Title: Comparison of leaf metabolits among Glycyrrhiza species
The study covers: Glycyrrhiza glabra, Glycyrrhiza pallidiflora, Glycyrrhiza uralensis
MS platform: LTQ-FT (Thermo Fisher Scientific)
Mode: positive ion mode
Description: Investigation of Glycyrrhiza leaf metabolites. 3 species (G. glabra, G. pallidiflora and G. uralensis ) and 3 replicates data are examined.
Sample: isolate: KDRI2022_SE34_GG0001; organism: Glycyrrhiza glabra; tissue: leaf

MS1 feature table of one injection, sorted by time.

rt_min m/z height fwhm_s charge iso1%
44.36 440.242 4.7e4 5 - -
44.38 285.076 2.7e4 11 1 28
44.40 445.199 1.3e5 9 1 33
44.40 440.243 8.6e4 7 1 32
44.40 463.173 7.0e4 9 1 28
44.40 380.032 4.1e4 33 - -
44.40 371.185 3.7e4 8 - -
44.40 424.220 3.2e4 7 - -
44.40 761.333 2.7e4 8 - -
44.43 283.055 5.0e4 11 1 16
44.43 283.058 3.5e4 8 - -
44.43 423.205 3.0e4 11 1 18
44.43 393.167 2.6e4 7 1 37
44.45 315.123 3.9e4 5 - -
44.45 505.220 3.3e4 9 1 37
44.45 273.112 2.7e4 8 - -
44.45 763.386 2.6e4 12 1 45
44.47 283.061 1.3e5 5 - -
44.47 763.425 1.3e5 12 1 49
44.47 341.139 1.2e5 7 - -
44.47 371.186 1.1e5 10 1 30
44.47 758.470 6.7e4 9 1 52
44.47 393.168 5.2e4 7 1 19
44.47 423.180 4.6e4 4 - -
44.47 561.379 3.6e4 11 - -
44.47 637.280 2.7e4 14 1 44
44.47 723.432 2.6e4 12 1 54
44.49 758.391 1.0e5 7 1 55
44.49 774.465 7.6e4 14 1 40
44.49 388.202 6.9e4 11 1 16
44.49 467.207 5.4e4 5 1 19
44.49 315.123 4.5e4 7 - -
44.49 763.347 4.2e4 7 1 41
44.49 780.423 3.4e4 13 - -
44.49 388.208 3.3e4 11 - -
44.49 371.176 2.6e4 10 - -
44.51 779.405 2.7e4 12 - -
44.54 385.128 8.0e4 12 1 21
44.54 235.181 4.5e4 9 - -
44.54 393.206 3.0e4 8 - -
44.54 367.117 2.9e4 7 - -
44.54 774.450 2.7e4 9 1 42
44.56 779.420 8.7e4 13 - -
44.56 1007.557 4.0e4 14 1 59
44.56 1002.602 2.9e4 12 1 62
44.58 423.168 1.1e5 9 1 21
44.61 1018.596 1.1e5 21 1 49
44.61 1023.551 8.2e4 21 - -
44.61 861.499 5.0e4 10 1 56
44.61 423.187 4.9e4 9 1 21
44.61 371.149 4.1e4 9 - -
44.61 472.270 3.3e4 9 - -
44.61 211.589 3.0e4 8 - -
44.61 393.206 2.5e4 8 - -
44.64 669.306 6.8e4 14 1 53
44.64 1039.546 4.2e4 18 1 56
44.64 369.169 3.3e4 6 - -
44.67 343.154 7.4e4 9 - -
44.67 325.144 5.3e4 10 - -
44.67 739.385 2.5e4 10 - -
44.71 866.435 7.0e4 10 1 57
44.71 867.472 6.3e4 10 1 32
44.71 866.469 6.0e4 10 - -
44.71 357.170 5.2e4 13 - -
44.71 339.127 3.0e4 9 - -
44.74 425.220 1.3e5 17 1 34
44.74 442.246 1.3e5 17 1 28
44.74 283.060 1.1e5 10 1 19
44.74 425.228 8.5e4 17 1 41
44.74 442.254 7.7e4 17 1 31
44.74 493.295 7.3e4 10 1 29
44.74 235.181 3.7e4 10 - -
44.74 259.097 3.5e4 12 - -
44.74 283.055 3.1e4 9 - -
44.74 327.159 3.0e4 9 - -
44.76 1124.683 1.3e5 71 1 39
44.76 871.441 1.2e5 12 1 59
44.76 339.115 1.1e5 10 1 33
44.76 339.120 7.1e4 9 - -
44.76 369.170 6.9e4 10 1 19
44.76 370.137 6.2e4 12 - -
44.76 1024.555 4.6e4 21 1 49
44.76 1034.591 3.9e4 20 1 74
44.76 380.032 3.7e4 15 - -
44.76 315.159 3.3e4 10 - -
44.76 871.390 3.2e4 12 1 69
44.76 355.118 3.0e4 9 - -
44.76 383.212 2.8e4 10 1 25
44.79 447.215 1.4e5 12 1 35
44.79 308.001 5.7e4 28 1 14
44.79 463.188 5.6e4 13 1 29
44.81 786.465 3.8e4 15 1 25
44.81 449.231 2.6e4 6 - -
44.84 313.071 9.9e4 12 1 17
44.84 776.429 4.4e4 22 - -
44.84 810.386 4.3e4 10 1 48
44.84 521.288 3.9e4 8 - -
44.84 667.280 3.9e4 21 - -
44.84 1033.507 3.5e4 19 1 54
44.84 313.064 3.0e4 10 - -
44.84 505.219 2.8e4 8 - -
44.86 376.038 1.2e5 45 - -
44.86 369.124 1.1e5 28 1 23
44.86 668.294 1.0e5 41 - -
44.86 369.130 8.0e4 28 - -
44.86 770.470 5.9e4 13 1 41
44.86 369.138 5.2e4 28 1 26
44.86 309.998 4.4e4 45 - -
44.86 380.032 3.5e4 11 - -
44.86 775.385 3.2e4 24 1 36
44.86 775.410 3.0e4 20 - -
44.86 353.268 3.0e4 12 - -
44.89 956.575 6.7e4 9 1 64
44.89 323.128 6.6e4 12 1 28
44.89 484.278 3.7e4 11 1 28
44.92 467.207 5.8e4 11 - -
44.92 1029.638 4.8e4 8 1 60
44.92 484.254 4.5e4 11 1 36
44.92 1123.596 4.2e4 18 1 73
44.92 484.263 4.2e4 14 - -
44.96 1046.664 1.3e5 11 1 61
44.96 497.311 1.3e5 9 - -
44.96 353.269 1.1e5 12 1 18
44.96 532.329 8.0e4 13 1 39
44.96 515.322 7.5e4 12 1 29
44.96 883.450 7.5e4 10 1 43
44.96 489.209 6.9e4 15 1 33
44.96 484.306 6.8e4 12 1 24
44.96 506.203 3.5e4 13 - -
44.96 393.170 3.5e4 8 - -
44.96 1051.545 3.4e4 9 1 65
44.96 537.297 3.3e4 13 1 43
44.96 449.219 2.7e4 9 - -
44.99 537.284 7.9e4 13 1 39
44.99 1051.592 3.8e4 12 1 73
44.99 667.261 3.2e4 42 1 47
44.99 881.524 2.6e4 8 - -
45.02 341.130 1.2e5 13 1 24
45.02 311.164 9.6e4 6 - -
45.02 881.543 8.7e4 10 1 74
45.02 341.135 8.0e4 13 1 24
45.02 477.224 6.4e4 6 1 46
45.02 537.314 4.0e4 12 1 32
45.02 553.278 3.0e4 10 - -
45.02 435.289 2.6e4 6 - -
45.04 367.223 1.3e5 9 1 20
45.04 342.142 1.2e5 26 - -
45.04 376.038 9.3e4 15 1 20
45.04 532.358 5.7e4 13 - -
45.04 385.128 5.5e4 4 1 28
45.06 311.164 9.4e4 7 - -
45.06 721.338 5.0e4 11 1 41
45.06 455.240 2.7e4 9 - -
45.09 477.225 1.0e5 8 1 29
45.09 385.129 1.0e5 6 1 15
45.09 791.420 7.6e4 10 1 29
45.09 463.173 6.9e4 8 1 29
45.09 425.196 4.9e4 10 - -
45.09 761.410 4.3e4 9 - -
45.09 751.349 4.0e4 32 1 50
45.09 472.270 3.8e4 10 1 38
45.09 380.032 3.0e4 12 - -
45.09 767.344 2.7e4 12 1 41
45.09 756.412 2.6e4 8 1 47
45.11 590.312 4.5e4 8 1 58
45.15 313.071 8.9e4 11 - -
45.15 810.918 4.5e4 36 - -
45.18 505.199 1.0e5 14 - -
45.18 595.197 6.7e4 13 1 52
45.18 235.181 5.9e4 32 1 17
45.18 235.177 2.7e4 50 - -
45.20 484.254 1.1e5 11 1 24
45.20 407.222 8.9e4 10 1 15
45.20 833.464 3.5e4 8 1 58
45.22 351.159 5.6e4 7 1 32
45.22 309.149 3.3e4 11 1 25
45.22 842.275 2.7e4 8 1 34
45.22 597.212 2.5e4 13 1 48
45.25 235.181 5.4e4 10 - -
45.25 467.280 3.5e4 10 1 40
45.27 321.112 3.9e4 10 1 22
45.27 655.291 3.9e4 9 1 54
45.27 380.033 3.5e4 7 - -
45.27 341.140 2.7e4 7 - -
45.29 519.236 4.9e4 8 1 28
45.29 484.306 4.7e4 9 - -
45.32 532.348 8.9e4 7 1 43
45.32 861.499 6.3e4 23 1 46
45.32 355.118 3.7e4 8 - -
45.32 863.475 3.3e4 6 1 54
45.34 537.304 1.0e5 8 1 45
45.34 369.134 5.7e4 12 - -
45.34 212.595 4.1e4 8 - -
45.36 329.174 5.5e4 5 - -
45.36 212.596 4.7e4 5 - -
45.36 1009.573 3.3e4 39 - -
45.36 212.599 2.6e4 5 - -
45.39 315.159 5.9e4 5 - -
45.41 341.167 1.3e5 11 1 30
45.41 341.172 7.7e4 13 1 34
45.41 810.496 7.4e4 15 1 50
45.41 285.112 5.2e4 5 1 21
45.41 273.107 4.2e4 12 1 14
45.41 273.109 2.8e4 12 1 21
45.41 316.162 2.6e4 5 - -
45.43 793.469 3.5e4 9 1 66
45.43 410.241 3.0e4 4 - -
45.45 365.212 3.5e4 11 1 22
45.47 273.112 1.4e5 7 - -
45.47 259.097 1.4e5 11 1 12
45.47 409.238 9.8e4 8 1 34
45.47 315.152 7.1e4 7 - -
45.47 465.285 6.8e4 9 1 31
45.47 465.295 5.8e4 11 1 39
45.47 327.159 5.3e4 15 1 20
45.47 285.112 4.3e4 9 - -
45.47 259.092 4.2e4 11 - -
45.50 259.094 3.0e4 9 - -
45.52 383.218 1.2e5 8 - -
45.52 259.097 1.1e5 7 1 21
45.52 796.480 2.8e4 11 1 52
45.54 341.167 7.0e4 7 - -
45.54 315.152 6.0e4 7 1 20
45.54 315.163 4.1e4 7 1 19
45.54 597.249 3.3e4 8 1 54
45.56 235.181 2.9e4 7 - -
45.61 308.001 5.5e4 7 - -
45.61 861.481 3.7e4 17 1 48
45.61 821.463 3.3e4 8 1 43
45.61 690.474 2.9e4 10 1 44
45.63 442.246 1.1e5 9 1 29
45.63 871.441 1.0e5 8 1 59
45.63 861.499 1.0e5 19 1 53
45.63 866.486 8.6e4 8 1 76
45.63 810.459 6.2e4 11 1 57
45.63 673.417 5.7e4 8 1 47
45.63 429.298 5.1e4 8 - -
45.63 463.188 4.9e4 8 1 21
45.63 793.433 4.8e4 10 1 54
45.63 447.201 4.1e4 9 1 27
45.63 667.291 4.1e4 25 - -
45.63 425.232 3.6e4 10 1 33
45.63 447.210 3.6e4 12 - -
45.63 815.415 3.3e4 12 1 43
45.63 856.544 3.2e4 17 - -
45.63 871.390 3.0e4 7 1 51
45.63 861.450 2.9e4 19 1 55
45.63 277.216 2.8e4 8 - -
45.63 866.435 2.7e4 7 1 74
45.66 376.038 1.0e5 15 1 15
45.66 369.170 3.4e4 8 - -
45.66 866.469 2.5e4 10 1 57
45.72 893.488 4.6e4 24 1 51
45.72 877.443 4.1e4 16 1 47
45.72 877.476 3.5e4 20 - -
45.72 380.032 3.2e4 23 - -
45.75 595.197 9.9e4 18 1 51
45.75 773.410 6.7e4 10 1 64
45.75 872.539 5.0e4 13 1 54
45.75 347.220 3.4e4 8 - -
45.75 888.533 3.1e4 15 1 45
45.75 235.177 2.9e4 24 - -
45.75 768.454 2.6e4 10 - -
45.77 721.338 8.8e4 29 1 38
45.83 751.349 3.0e4 34 1 52
45.87 405.168 6.6e4 7 1 19
45.87 400.212 6.3e4 10 - -
45.87 235.180 5.6e4 21 1 15
45.89 435.177 1.3e5 8 - -
45.92 235.181 6.2e4 19 1 14
45.94 309.999 3.8e4 6 - -
45.97 484.270 1.2e5 10 1 32
45.97 430.210 6.3e4 10 1 26
45.97 505.199 5.0e4 12 1 17
45.97 413.196 5.0e4 7 1 18
45.97 467.243 4.9e4 10 1 23
45.97 371.186 4.5e4 10 1 20
45.97 489.209 3.9e4 12 1 34
45.97 847.368 3.6e4 7 1 56
45.97 790.225 2.7e4 7 - -
45.97 398.160 2.6e4 7 - -
45.99 451.152 1.2e5 7 1 22
45.99 435.165 1.1e5 8 1 18
45.99 273.112 4.6e4 12 - -
45.99 809.428 4.1e4 8 - -
45.99 380.032 2.7e4 24 - -
46.04 1018.596 1.0e5 11 1 55
46.04 1023.552 8.9e4 10 1 57
46.06 467.207 2.9e4 10 - -
46.06 456.275 2.6e4 12 - -
46.12 315.159 3.3e4 7 - -
46.12 709.301 2.6e4 21 1 40
46.15 1007.557 1.1e5 10 1 57
46.15 861.499 8.8e4 11 1 51
46.15 1002.601 8.7e4 13 1 63
46.15 909.483 3.6e4 10 1 37
46.15 856.543 3.4e4 11 1 44
46.15 235.177 3.0e4 66 - -
46.15 904.528 2.9e4 10 1 60
46.15 1123.596 2.8e4 55 1 74
46.15 861.481 2.8e4 10 - -
46.18 383.222 1.1e5 11 - -
46.18 315.159 7.2e4 6 - -
46.22 484.254 9.4e4 13 1 29
46.22 484.277 7.7e4 10 1 28
46.22 467.243 4.2e4 13 - -
46.22 842.275 3.1e4 12 - -
46.22 950.507 2.6e4 6 - -
46.25 955.462 6.0e4 10 1 72
46.25 986.606 4.8e4 8 1 45
46.27 484.264 6.9e4 14 - -
46.27 991.562 4.6e4 11 1 68
46.29 487.209 7.0e4 10 1 27
46.29 435.177 5.0e4 4 - -
46.32 489.209 1.2e5 11 1 30
46.32 328.162 1.0e5 7 - -
46.32 376.038 7.3e4 12 - -
46.32 845.504 6.7e4 12 1 76
46.32 442.258 4.5e4 7 - -
46.32 793.396 4.4e4 8 1 78
46.32 413.291 4.2e4 8 1 18
46.32 413.298 3.0e4 8 - -
46.34 327.152 1.2e5 11 1 24
46.34 770.470 9.9e4 11 1 34
46.34 327.156 7.5e4 11 1 21
46.34 271.091 6.5e4 11 1 23
46.34 429.298 3.9e4 14 - -
46.34 425.195 2.8e4 5 - -
46.36 442.259 5.9e4 8 1 26
46.36 435.165 3.1e4 8 1 19
46.36 447.214 2.6e4 8 - -
46.38 775.385 7.7e4 11 1 39
46.38 775.410 7.1e4 10 1 31
46.38 271.094 4.1e4 11 - -
46.38 387.702 2.8e4 8 - -
46.41 425.196 3.0e4 7 1 46
46.41 909.483 2.9e4 11 1 44
46.41 854.528 2.8e4 18 - -
46.43 859.483 1.0e5 17 1 52
46.43 353.138 3.1e4 4 - -
46.45 759.416 1.4e5 10 1 51
46.45 754.475 1.1e5 10 1 52
46.45 484.306 4.8e4 6 - -
46.45 379.705 3.4e4 10 2 62
46.45 380.217 2.8e4 7 - -
46.45 380.032 2.8e4 14 - -
46.45 379.716 2.8e4 10 - -
46.45 719.437 2.7e4 10 1 53
46.47 353.138 5.9e4 6 - -
46.47 204.597 3.2e4 10 2 43
46.47 557.384 3.0e4 10 1 33
46.50 410.200 4.5e4 7 1 33
46.50 204.599 3.5e4 6 2 34
46.52 235.181 4.2e4 22 - -
46.59 498.322 5.7e4 10 1 29
46.59 235.181 4.3e4 13 - -
46.59 534.364 3.0e4 13 1 34
46.62 773.410 6.2e4 12 1 53
46.62 562.317 2.7e4 12 1 40
46.64 308.002 2.8e4 9 1 29
46.67 1000.586 2.6e4 10 1 53
46.69 376.038 9.9e4 31 1 19
46.69 539.319 6.7e4 16 1 33
46.69 308.001 6.0e4 13 1 13
46.69 503.277 5.6e4 13 - -
46.69 447.215 4.6e4 8 - -
46.69 426.252 4.3e4 10 1 30
46.69 875.478 4.1e4 31 - -
46.69 429.298 3.7e4 7 - -
46.69 413.291 3.2e4 7 - -
46.69 426.259 3.2e4 10 1 23
46.69 380.032 2.6e4 16 - -
46.69 447.194 2.6e4 6 - -
46.72 1005.541 7.9e4 10 1 57
46.72 665.369 6.2e4 13 1 40
46.72 531.236 6.2e4 8 1 33
46.72 484.306 5.2e4 8 1 29
46.72 489.261 3.0e4 8 1 44
46.72 531.271 2.9e4 13 1 48
46.74 845.487 4.0e4 9 1 71
46.74 845.456 3.8e4 9 1 60
46.76 877.443 1.3e5 10 1 46
46.76 721.338 6.1e4 11 1 35
46.76 872.539 5.2e4 13 1 42
46.76 531.272 4.1e4 13 1 34
46.76 843.489 3.6e4 12 1 45
46.76 438.733 3.3e4 6 - -
46.76 989.481 3.2e4 9 1 50
46.76 438.746 2.8e4 8 - -
46.76 603.369 2.6e4 8 - -
46.78 877.476 1.2e5 10 1 41
46.78 810.400 5.0e4 10 2 106
46.78 821.407 4.8e4 10 2 75
46.78 609.256 4.5e4 16 1 53
46.78 609.272 4.0e4 16 - -
46.78 989.522 3.7e4 6 - -
46.78 311.995 2.7e4 8 - -
46.80 810.373 4.1e4 12 2 74
46.82 269.076 6.9e4 11 - -
46.82 431.220 3.3e4 10 - -
